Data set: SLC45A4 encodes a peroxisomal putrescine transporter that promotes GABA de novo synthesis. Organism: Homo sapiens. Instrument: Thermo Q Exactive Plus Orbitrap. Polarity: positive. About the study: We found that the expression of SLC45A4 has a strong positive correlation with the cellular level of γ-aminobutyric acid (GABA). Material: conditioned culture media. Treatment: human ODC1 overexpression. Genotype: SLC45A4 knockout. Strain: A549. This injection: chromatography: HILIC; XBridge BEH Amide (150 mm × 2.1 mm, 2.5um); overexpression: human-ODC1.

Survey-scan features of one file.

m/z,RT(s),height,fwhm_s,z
596.915,148,5.4e4,5,-
680.479,148,5.2e4,76,-
657.944,148,4.6e4,2,-
188.128,149,4.2e4,29,-
101.108,151,5.4e4,8,-
169.069,151,6.1e4,10,-
248.170,151,5.9e4,82,-
162.907,151,8.7e4,60,-
150.055,152,2.4e5,9,-
342.168,154,4.5e4,9,-
301.056,154,4.9e4,61,-
100.087,156,4.4e4,68,-
174.055,157,3.0e5,13,-
158.012,160,5.9e4,68,-
181.015,160,1.0e5,93,-
276.003,161,5.1e4,57,-
163.983,161,4.1e4,11,-
540.890,162,1.4e5,6,-
580.909,162,1.4e5,3,-
158.096,162,4.4e4,63,-
595.913,162,9.2e4,3,-
268.104,162,4.5e4,7,-
598.914,163,1.7e5,6,-
121.065,163,4.7e4,23,-
204.102,163,5.9e4,11,-
89.054,164,5.9e4,62,-
335.181,164,4.6e4,64,-
588.959,165,2.7e5,3,-
550.915,165,1.4e5,7,-
593.938,165,6.9e4,5,-
586.963,165,6.7e4,4,-
668.822,165,6.1e4,3,-
184.003,165,4.2e4,32,-
197.968,167,4.1e4,31,-
159.028,167,2.6e5,7,-
203.223,170,4.3e4,33,-
545.207,173,4.0e4,11,-
150.113,173,6.1e4,8,-
243.083,173,4.1e4,72,-
338.108,175,4.2e4,41,-
